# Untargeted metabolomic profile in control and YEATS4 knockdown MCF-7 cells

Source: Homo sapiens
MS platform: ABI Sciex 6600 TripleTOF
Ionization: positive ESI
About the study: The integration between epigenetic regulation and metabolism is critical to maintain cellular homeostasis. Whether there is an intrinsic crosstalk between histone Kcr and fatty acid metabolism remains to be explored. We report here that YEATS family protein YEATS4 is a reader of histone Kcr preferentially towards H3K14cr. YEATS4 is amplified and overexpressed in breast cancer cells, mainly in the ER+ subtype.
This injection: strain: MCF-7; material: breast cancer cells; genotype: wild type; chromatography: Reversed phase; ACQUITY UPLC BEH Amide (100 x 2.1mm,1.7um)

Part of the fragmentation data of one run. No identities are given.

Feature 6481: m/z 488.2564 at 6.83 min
data = {97.033: 16, 116.071: 16, 129.109: 88, 136.064: 100, 209.101: 16, 226.129: 47, 244.142: 45, 373.185: 16, 391.188: 16, 488.258: 61}

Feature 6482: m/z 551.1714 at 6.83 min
data = {61.913: 6, 101.075: 6, 105.124: 6, 126.063: 6, 129.107: 19, 136.065: 36, 138.053: 6, 339.153: 12, 348.086: 100, 421.103: 12}

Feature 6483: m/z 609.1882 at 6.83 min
data = {60.046: 6, 138.056: 17, 144.070: 10, 168.068: 8, 171.080: 6, 186.081: 45, 187.087: 34, 204.092: 100, 205.095: 56, 591.179: 27}

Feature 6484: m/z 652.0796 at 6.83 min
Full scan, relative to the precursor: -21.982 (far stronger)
data = {60.047: 9, 138.063: 9, 144.073: 9, 186.087: 18, 187.089: 13, 204.096: 28, 205.095: 36, 448.985: 100, 591.176: 18, 652.077: 22}

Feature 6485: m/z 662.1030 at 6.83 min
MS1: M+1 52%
data = {77.008: 50, 77.873: 50, 86.061: 50, 100.068: 50, 123.059: 100, 136.067: 50, 448.994: 100, 522.061: 100, 540.074: 100, 652.081: 100}

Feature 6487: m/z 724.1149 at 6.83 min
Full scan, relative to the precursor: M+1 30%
data = {136.065: 20, 232.090: 16, 250.107: 1, 348.086: 2, 428.056: 100, 444.100: 4, 524.083: 65, 542.091: 21, 602.057: 3, 664.136: 3}

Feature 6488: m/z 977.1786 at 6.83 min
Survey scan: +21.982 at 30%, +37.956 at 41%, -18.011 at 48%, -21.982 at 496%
data = {204.092: 26, 348.078: 18, 427.013: 50, 523.285: 26, 524.273: 35, 602.057: 26, 630.105: 100, 658.264: 26, 774.090: 58, 977.184: 44}

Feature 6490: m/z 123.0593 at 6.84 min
data = {41.026: 1, 42.034: 4, 53.042: 9, 78.036: 38, 79.045: 2, 80.052: 100, 96.047: 3, 105.045: 1, 106.035: 2, 123.058: 14}

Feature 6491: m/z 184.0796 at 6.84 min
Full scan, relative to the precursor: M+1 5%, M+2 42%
data = {45.035: 17, 56.049: 4, 60.082: 14, 71.076: 24, 80.977: 5, 86.099: 90, 98.986: 46, 104.109: 5, 125.003: 100, 184.079: 4}

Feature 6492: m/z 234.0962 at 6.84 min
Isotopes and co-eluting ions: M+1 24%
data = {56.050: 12, 78.037: 9, 80.052: 7, 83.039: 7, 84.047: 20, 98.984: 6, 111.047: 12, 123.056: 100, 125.002: 6, 155.075: 7}

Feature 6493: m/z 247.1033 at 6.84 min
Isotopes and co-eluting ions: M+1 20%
data = {56.050: 4, 84.047: 8, 112.040: 3, 119.039: 3, 123.056: 9, 136.065: 100, 148.065: 17, 149.080: 5, 176.063: 5, 190.082: 4}

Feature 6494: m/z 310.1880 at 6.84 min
data = {70.068: 100, 76.022: 19, 78.018: 50, 84.044: 48, 98.062: 23, 116.073: 22, 126.060: 18, 130.053: 21, 164.021: 22, 213.128: 89}

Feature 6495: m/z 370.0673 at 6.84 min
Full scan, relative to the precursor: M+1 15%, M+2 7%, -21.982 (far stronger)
data = {70.071: 19, 84.044: 12, 110.035: 12, 119.010: 57, 120.968: 63, 136.067: 31, 158.050: 100, 213.128: 25, 235.008: 25, 250.111: 31}

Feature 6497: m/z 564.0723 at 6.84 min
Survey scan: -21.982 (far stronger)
data = {136.069: 7, 200.936: 19, 216.992: 8, 250.105: 33, 296.964: 32, 314.974: 22, 392.980: 5, 450.040: 100, 546.074: 5, 564.065: 10}

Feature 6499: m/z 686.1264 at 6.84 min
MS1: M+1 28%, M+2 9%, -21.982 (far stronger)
data = {136.067: 15, 232.090: 18, 250.105: 5, 314.976: 4, 428.053: 100, 450.037: 21, 524.076: 69, 542.091: 27, 546.064: 6, 564.072: 17}

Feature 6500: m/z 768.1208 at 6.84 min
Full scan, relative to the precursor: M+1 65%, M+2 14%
data = {136.064: 21, 261.134: 29, 314.976: 13, 450.037: 56, 532.030: 50, 546.061: 15, 564.075: 38, 628.050: 48, 646.058: 100, 768.119: 29}

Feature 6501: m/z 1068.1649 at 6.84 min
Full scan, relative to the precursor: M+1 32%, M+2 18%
data = {428.056: 5, 524.063: 7, 532.027: 7, 542.097: 15, 628.067: 5, 646.069: 10, 658.102: 4, 664.140: 100, 768.400: 7, 1068.167: 10}

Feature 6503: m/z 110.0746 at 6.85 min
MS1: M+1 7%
data = {42.034: 13, 54.013: 13, 56.050: 100, 66.035: 39, 67.044: 26, 73.063: 26, 82.054: 65, 83.060: 65, 93.049: 65, 110.078: 26}

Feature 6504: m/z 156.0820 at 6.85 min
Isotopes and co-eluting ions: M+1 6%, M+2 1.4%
data = {56.050: 12, 66.036: 3, 68.050: 5, 81.047: 11, 82.054: 21, 83.062: 68, 93.047: 49, 95.063: 11, 110.075: 100, 111.059: 2}

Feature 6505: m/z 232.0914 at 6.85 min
data = {56.053: 14, 70.067: 17, 82.052: 27, 83.060: 42, 93.045: 55, 110.078: 100, 136.066: 34, 173.072: 14, 204.094: 42, 214.079: 20}

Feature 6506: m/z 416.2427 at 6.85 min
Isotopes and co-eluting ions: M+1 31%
data = {70.066: 14, 101.065: 6, 129.060: 6, 136.067: 6, 155.086: 8, 175.124: 6, 212.141: 6, 244.177: 6, 255.153: 24, 416.247: 100}

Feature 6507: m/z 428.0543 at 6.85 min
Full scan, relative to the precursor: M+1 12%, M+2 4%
data = {97.027: 3, 123.058: 3, 136.064: 100, 137.077: 3, 200.936: 3, 264.120: 3, 271.996: 3, 348.084: 19, 387.033: 3, 416.235: 4}

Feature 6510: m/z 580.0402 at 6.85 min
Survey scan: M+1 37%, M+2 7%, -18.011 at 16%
data = {136.067: 26, 178.079: 8, 232.096: 10, 312.942: 13, 330.948: 8, 348.087: 13, 386.036: 10, 408.027: 8, 428.054: 52, 466.002: 100}

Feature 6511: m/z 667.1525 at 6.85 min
data = {136.066: 60, 137.072: 29, 428.057: 40, 429.060: 52, 430.056: 71, 431.062: 50, 526.080: 43, 527.083: 100, 544.099: 27, 545.093: 37}

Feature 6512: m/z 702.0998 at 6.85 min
data = {136.067: 9, 250.105: 26, 312.952: 15, 330.958: 17, 430.054: 12, 431.062: 15, 465.999: 78, 527.090: 12, 562.039: 39, 580.046: 100}

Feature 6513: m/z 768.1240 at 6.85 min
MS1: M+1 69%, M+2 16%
data = {97.034: 6, 136.066: 52, 261.141: 13, 428.074: 6, 452.061: 6, 532.031: 48, 558.254: 8, 628.061: 69, 646.074: 100, 768.113: 29}

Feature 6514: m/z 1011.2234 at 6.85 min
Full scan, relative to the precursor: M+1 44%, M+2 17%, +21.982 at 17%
data = {428.057: 1, 524.071: 3, 532.028: 1, 542.092: 7, 628.058: 2, 646.070: 5, 662.122: 1, 664.145: 100, 665.156: 1, 1011.230: 2}

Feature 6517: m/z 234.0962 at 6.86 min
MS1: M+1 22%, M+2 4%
data = {56.049: 12, 80.050: 9, 80.974: 5, 83.039: 4, 84.046: 16, 98.989: 11, 106.031: 5, 111.046: 3, 123.059: 100, 155.075: 2}

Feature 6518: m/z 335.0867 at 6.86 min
data = {45.035: 2, 81.034: 14, 98.985: 100, 109.033: 14, 123.056: 13, 127.040: 8, 145.057: 3, 163.065: 7, 173.025: 13, 261.048: 7}

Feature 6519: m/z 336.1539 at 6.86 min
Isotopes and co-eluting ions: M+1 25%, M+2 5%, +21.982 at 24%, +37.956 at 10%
data = {74.026: 4, 84.046: 44, 87.060: 10, 98.987: 11, 116.035: 4, 123.056: 4, 126.058: 100, 133.066: 22, 138.060: 11, 204.094: 4}

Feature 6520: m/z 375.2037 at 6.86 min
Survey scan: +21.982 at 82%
data = {84.084: 36, 100.045: 21, 102.059: 42, 126.060: 30, 129.106: 100, 130.092: 62, 133.064: 16, 147.117: 49, 258.148: 29, 375.203: 53}

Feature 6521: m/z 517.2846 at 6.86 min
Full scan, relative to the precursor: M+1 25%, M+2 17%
data = {84.083: 10, 123.059: 15, 129.103: 35, 185.097: 20, 200.148: 20, 256.137: 15, 262.160: 15, 314.179: 15, 450.022: 15, 517.285: 100}

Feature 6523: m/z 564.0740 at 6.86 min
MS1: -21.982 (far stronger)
data = {97.029: 7, 136.062: 18, 200.944: 20, 232.088: 18, 250.103: 24, 296.965: 32, 314.979: 32, 392.987: 7, 428.065: 33, 450.031: 100}

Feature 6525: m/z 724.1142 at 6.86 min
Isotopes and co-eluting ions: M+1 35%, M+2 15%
data = {136.069: 17, 232.096: 14, 250.105: 23, 450.037: 71, 488.023: 28, 546.055: 23, 564.083: 71, 584.047: 24, 602.062: 100, 724.110: 21}

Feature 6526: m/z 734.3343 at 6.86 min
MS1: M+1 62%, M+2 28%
data = {84.082: 3, 129.105: 5, 226.128: 3, 244.140: 3, 355.170: 3, 362.167: 5, 373.189: 3, 389.196: 3, 602.062: 5, 734.334: 100}

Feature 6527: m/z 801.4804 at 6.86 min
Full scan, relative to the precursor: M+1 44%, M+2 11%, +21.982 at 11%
data = {47.977: 1, 129.111: 1, 131.911: 1, 134.827: 1, 137.069: 2, 160.949: 1, 186.098: 2, 599.028: 2, 734.330: 9, 801.477: 100}

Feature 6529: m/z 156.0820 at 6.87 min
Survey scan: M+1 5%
data = {56.051: 10, 66.035: 3, 68.051: 3, 81.049: 8, 82.055: 20, 83.063: 78, 93.047: 38, 95.064: 11, 110.076: 100, 111.059: 1}

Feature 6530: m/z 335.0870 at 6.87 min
data = {81.035: 11, 83.060: 7, 93.045: 4, 98.986: 100, 109.032: 18, 110.075: 14, 123.059: 5, 163.067: 6, 173.024: 9, 261.048: 9}

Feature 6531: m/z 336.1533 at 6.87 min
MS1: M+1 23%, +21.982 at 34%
data = {84.047: 57, 87.060: 8, 98.986: 29, 126.057: 100, 133.064: 27, 138.056: 15, 144.068: 4, 181.071: 5, 186.087: 5, 204.090: 5}

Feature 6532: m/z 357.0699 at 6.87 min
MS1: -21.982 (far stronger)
data = {84.044: 33, 98.994: 22, 126.061: 45, 130.048: 22, 133.064: 22, 177.000: 100, 195.018: 22, 203.059: 33, 265.021: 45, 283.025: 22}

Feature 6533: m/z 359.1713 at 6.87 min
data = {70.064: 100, 123.059: 15, 130.092: 10, 143.034: 15, 175.121: 10, 199.114: 20, 226.119: 10, 227.124: 10, 244.105: 15, 314.109: 10}

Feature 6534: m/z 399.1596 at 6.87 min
data = {69.038: 14, 70.067: 14, 74.029: 14, 97.031: 50, 100.080: 27, 101.080: 14, 102.058: 34, 136.064: 39, 250.101: 100, 298.106: 27}

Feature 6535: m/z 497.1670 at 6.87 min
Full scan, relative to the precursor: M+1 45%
data = {97.027: 4, 123.058: 7, 123.162: 4, 136.072: 11, 186.068: 4, 203.053: 4, 246.853: 4, 250.107: 7, 399.252: 7, 497.171: 100}

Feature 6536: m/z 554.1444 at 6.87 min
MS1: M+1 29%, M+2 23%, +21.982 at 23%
data = {97.030: 100, 177.036: 45, 211.031: 34, 265.039: 34, 292.994: 34, 305.035: 45, 405.032: 67, 425.084: 56, 479.116: 45, 509.122: 45}

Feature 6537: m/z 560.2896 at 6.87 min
data = {136.065: 31, 211.020: 15, 304.172: 15, 348.081: 15, 378.190: 15, 405.026: 15, 413.227: 23, 431.232: 15, 542.275: 15, 560.297: 100}

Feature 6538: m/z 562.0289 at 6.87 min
data = {136.057: 67, 155.086: 67, 220.988: 67, 253.148: 67, 312.925: 67, 384.940: 67, 407.236: 100, 408.251: 100, 465.995: 67, 544.093: 67}

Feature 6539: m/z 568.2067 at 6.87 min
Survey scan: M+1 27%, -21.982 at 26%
data = {177.036: 60, 231.057: 40, 239.261: 40, 243.050: 40, 338.160: 40, 421.109: 80, 439.097: 100, 475.101: 60, 493.125: 80, 550.141: 100}

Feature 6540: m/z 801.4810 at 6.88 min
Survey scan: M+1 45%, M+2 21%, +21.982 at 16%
data = {144.820: 1, 262.854: 1, 279.010: 1, 326.105: 1, 327.289: 1, 413.204: 1, 568.213: 6, 654.416: 2, 673.372: 2, 801.481: 100}

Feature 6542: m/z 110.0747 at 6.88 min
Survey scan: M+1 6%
data = {46.036: 4, 49.060: 4, 56.053: 100, 66.034: 19, 67.045: 7, 81.046: 23, 82.055: 23, 83.067: 33, 93.047: 26, 110.073: 7}

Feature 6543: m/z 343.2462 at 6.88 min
data = {70.070: 16, 72.083: 100, 97.031: 25, 123.055: 62, 129.109: 16, 132.067: 16, 136.062: 25, 175.132: 16, 200.938: 16, 255.153: 25}

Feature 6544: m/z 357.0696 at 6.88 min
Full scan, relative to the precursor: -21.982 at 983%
data = {57.036: 20, 84.077: 20, 86.098: 20, 115.039: 40, 176.997: 80, 195.010: 60, 203.061: 60, 265.014: 100, 283.037: 40, 357.074: 60}

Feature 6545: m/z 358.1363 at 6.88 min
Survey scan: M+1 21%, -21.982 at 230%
data = {123.056: 100, 143.033: 55, 155.056: 10, 165.065: 15, 221.061: 10, 225.095: 10, 226.073: 10, 243.107: 43, 313.111: 25, 341.110: 15}

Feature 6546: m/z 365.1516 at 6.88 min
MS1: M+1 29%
data = {76.022: 18, 84.047: 27, 86.062: 18, 114.059: 27, 123.058: 45, 130.052: 18, 132.071: 18, 137.066: 27, 142.054: 18, 216.093: 100}

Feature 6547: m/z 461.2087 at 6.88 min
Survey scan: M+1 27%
data = {86.095: 11, 104.109: 88, 123.059: 11, 129.106: 28, 130.111: 11, 184.079: 11, 216.141: 11, 217.150: 11, 226.121: 11, 258.116: 100}

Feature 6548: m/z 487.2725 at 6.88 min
data = {70.067: 100, 104.111: 67, 129.106: 100, 190.113: 67, 226.121: 100, 227.073: 67, 243.164: 67, 258.127: 67, 386.041: 100, 469.232: 100}

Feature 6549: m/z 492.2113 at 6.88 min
data = {73.033: 50, 85.030: 50, 97.035: 50, 115.045: 100, 129.108: 50, 133.058: 100, 145.053: 75, 163.067: 75, 223.065: 50, 241.082: 75}

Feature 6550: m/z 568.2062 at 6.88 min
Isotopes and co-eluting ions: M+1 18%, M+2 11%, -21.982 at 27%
data = {136.067: 3, 177.038: 4, 184.076: 3, 231.059: 3, 261.082: 3, 288.071: 3, 306.099: 3, 421.115: 4, 550.144: 6, 568.213: 100}

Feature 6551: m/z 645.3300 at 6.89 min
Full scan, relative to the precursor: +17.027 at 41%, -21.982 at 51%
data = {210.036: 12, 310.075: 12, 387.069: 12, 429.011: 12, 439.118: 12, 441.146: 12, 442.987: 23, 475.098: 12, 489.241: 12, 568.216: 100}

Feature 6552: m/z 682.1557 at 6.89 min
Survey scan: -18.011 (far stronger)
data = {72.953: 14, 97.031: 14, 136.070: 29, 240.995: 14, 270.159: 14, 305.155: 29, 318.055: 29, 348.089: 43, 530.065: 43, 665.137: 100}

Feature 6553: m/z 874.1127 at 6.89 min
data = {129.968: 15, 169.198: 15, 183.933: 15, 233.286: 15, 502.957: 31, 562.042: 31, 580.045: 31, 665.101: 31, 734.052: 77, 752.068: 100}
